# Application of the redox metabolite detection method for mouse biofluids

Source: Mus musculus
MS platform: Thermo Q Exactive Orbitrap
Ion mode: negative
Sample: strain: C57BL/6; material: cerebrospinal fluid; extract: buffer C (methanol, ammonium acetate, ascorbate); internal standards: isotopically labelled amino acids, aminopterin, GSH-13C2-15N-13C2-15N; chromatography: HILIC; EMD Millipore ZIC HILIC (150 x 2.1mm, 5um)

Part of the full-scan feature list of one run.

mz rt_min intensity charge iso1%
116.072 11.31 1.9e4 - -
163.113 11.31 1.9e4 - -
161.026 11.31 1.8e4 - -
259.022 11.33 2.2e4 - -
149.009 11.35 6.1e4 - -
250.978 11.35 4.7e4 - -
348.956 11.35 3.8e4 - -
732.972 11.35 2.4e4 - -
105.056 11.35 2.2e4 - -
125.097 11.35 2.1e4 - -
200.972 11.35 2.0e4 - -
166.015 11.35 1.9e4 - -
158.015 11.35 1.8e4 - -
224.916 11.35 1.8e4 - -
138.056 11.35 1.8e4 - -
284.954 11.39 8.0e4 - -
350.926 11.39 3.8e4 - -
221.182 11.39 3.3e4 - -
268.989 11.39 3.0e4 - -
268.977 11.42 4.4e4 - -
356.943 11.42 3.4e4 - -
142.981 11.42 3.0e4 - -
328.925 11.42 2.6e4 - -
96.985 11.42 2.5e4 - -
200.986 11.42 2.3e4 - -
370.938 11.42 2.2e4 - -
232.925 11.42 2.1e4 - -
233.191 11.42 1.9e4 - -
223.077 11.42 1.8e4 - -
348.945 11.42 1.7e4 - -
367.052 11.46 8.8e4 1 17
228.932 11.46 5.9e4 - -
380.048 11.46 3.8e4 - -
173.082 11.46 3.6e4 - -
86.025 11.46 3.1e4 - -
152.981 11.46 2.8e4 - -
211.134 11.46 2.8e4 - -
173.046 11.46 2.2e4 - -
158.944 11.46 2.1e4 - -
197.007 11.46 2.1e4 - -
186.115 11.46 2.0e4 - -
359.073 11.46 1.9e4 - -
262.907 11.48 2.4e4 - -
140.978 11.49 6.1e4 - -
143.035 11.49 3.1e4 - -
184.968 11.49 2.6e4 - -
130.999 11.49 2.5e4 - -
166.023 11.49 2.4e4 - -
219.015 11.49 2.2e4 - -
220.936 11.49 1.9e4 - -
221.118 11.49 1.8e4 - -
276.932 11.49 1.7e4 - -
134.973 11.49 1.7e4 - -
439.035 11.49 1.7e4 - -
159.066 11.53 3.2e4 - -
340.974 11.53 2.9e4 - -
134.047 11.53 2.9e4 - -
221.030 11.53 2.2e4 - -
252.994 11.53 2.2e4 - -
108.046 11.53 2.1e4 - -
121.066 11.53 1.9e4 - -
149.046 11.53 1.9e4 - -
240.059 11.53 1.9e4 - -
312.008 11.55 4.7e4 - -
250.910 11.57 4.5e4 - -
113.061 11.57 3.6e4 - -
247.007 11.57 3.2e4 - -
123.045 11.57 1.9e4 - -
232.908 11.57 1.9e4 - -
109.029 11.57 1.8e4 - -
146.018 11.57 1.7e4 - -
96.977 11.60 8.2e4 - -
216.934 11.60 8.1e4 - -
140.980 11.60 5.1e4 - -
296.026 11.60 4.9e4 - -
184.938 11.60 4.9e4 - -
287.002 11.60 4.2e4 - -
151.077 11.60 2.8e4 - -
159.103 11.60 2.5e4 - -
302.997 11.60 2.4e4 - -
362.085 11.60 2.3e4 - -
207.139 11.60 1.9e4 - -
441.050 11.60 1.7e4 - -
197.155 11.60 1.7e4 - -
123.009 11.60 1.7e4 - -
144.946 11.64 9.6e4 - -
321.008 11.64 7.5e4 - -
209.976 11.64 5.0e4 - -
277.018 11.64 3.7e4 - -
227.071 11.64 3.6e4 - -
100.988 11.64 3.0e4 - -
222.984 11.64 2.8e4 - -
278.905 11.64 2.8e4 - -
157.014 11.64 2.7e4 - -
234.932 11.64 2.4e4 - -
222.947 11.64 2.4e4 - -
166.051 11.64 2.3e4 - -
231.012 11.64 2.1e4 - -
334.925 11.64 2.1e4 - -
197.097 11.64 1.9e4 - -
345.058 11.64 1.9e4 - -
240.997 11.64 1.9e4 - -
307.012 11.64 1.8e4 - -
342.990 11.66 2.9e4 - -
150.963 11.68 1.4e5 - -
220.940 11.68 1.3e5 - -
265.020 11.68 1.1e5 - -
128.968 11.68 5.6e4 - -
238.912 11.68 4.2e4 - -
312.943 11.68 3.9e4 - -
202.941 11.68 3.7e4 - -
281.015 11.68 3.6e4 - -
168.961 11.68 3.5e4 - -
290.947 11.68 3.2e4 - -
256.927 11.68 3.2e4 - -
242.031 11.68 2.7e4 - -
284.922 11.68 2.3e4 - -
432.985 11.68 2.3e4 - -
113.036 11.68 2.1e4 - -
259.007 11.68 1.9e4 - -
163.077 11.68 1.9e4 - -
262.927 11.68 1.7e4 - -
348.917 11.68 1.7e4 - -
222.935 11.70 3.0e4 - -
278.999 11.70 2.0e4 - -
201.052 11.71 1.1e5 - -
270.939 11.71 7.5e4 - -
287.953 11.71 6.8e4 - -
278.015 11.71 6.4e4 - -
366.927 11.71 6.3e4 - -
244.929 11.71 5.7e4 - -
289.949 11.71 4.0e4 1 29
364.053 11.71 3.4e4 - -
148.955 11.71 3.4e4 - -
134.047 11.71 3.2e4 - -
148.967 11.71 2.9e4 - -
365.931 11.71 2.4e4 - -
269.943 11.71 1.9e4 - -
208.938 11.75 6.6e4 - -
254.982 11.75 3.7e4 - -
105.936 11.75 1.7e4 - -
252.901 11.77 2.8e4 - -
389.985 11.77 1.9e4 - -
204.999 11.79 8.0e4 - -
116.983 11.79 5.0e4 - -
230.919 11.79 2.7e4 - -
350.869 11.79 1.9e4 - -
308.072 11.81 1.1e5 - -
264.899 11.82 3.9e4 - -
639.136 11.82 3.5e4 - -
611.147 11.82 2.9e4 - -
218.905 11.82 2.6e4 - -
305.069 11.82 2.3e4 - -
109.029 11.82 1.7e4 - -
98.956 11.86 6.8e4 - -
390.982 11.86 5.8e4 - -
219.015 11.86 3.3e4 - -
216.919 11.86 2.8e4 - -
120.938 11.86 2.5e4 - -
218.944 11.86 2.4e4 - -
213.143 11.86 1.9e4 - -
380.822 11.86 1.9e4 - -
259.013 11.86 1.8e4 - -
336.869 11.86 1.8e4 - -
174.013 11.86 1.7e4 - -
206.163 11.86 1.7e4 - -
336.859 11.88 2.6e4 - -
328.980 11.88 2.6e4 - -
194.928 11.90 7.0e4 - -
238.892 11.90 6.3e4 - -
192.910 11.90 5.8e4 - -
136.940 11.90 2.8e4 - -
134.916 11.90 2.5e4 - -
174.937 11.90 2.5e4 - -
358.841 11.90 2.4e4 - -
254.856 11.90 2.0e4 - -
174.947 11.90 1.9e4 - -
135.945 11.90 1.8e4 - -
149.046 11.90 1.8e4 - -
224.906 11.92 8.7e4 - -
372.971 11.92 3.0e4 - -
294.974 11.92 2.8e4 - -
365.037 11.93 1.7e5 1 14
158.935 11.93 1.6e5 - -
152.918 11.93 6.8e4 - -
260.873 11.93 5.8e4 - -
137.024 11.93 4.0e4 - -
178.096 11.93 3.3e4 - -
294.994 11.93 3.2e4 - -
176.933 11.93 3.1e4 - -
312.894 11.93 2.8e4 - -
293.051 11.93 2.6e4 - -
272.992 11.93 2.1e4 - -
145.087 11.93 2.0e4 - -
174.909 11.93 2.0e4 - -
224.028 11.93 1.7e4 - -
236.912 11.97 2.9e4 - -
165.997 11.97 2.4e4 - -
238.901 11.97 1.9e4 - -
362.085 11.97 1.8e4 - -
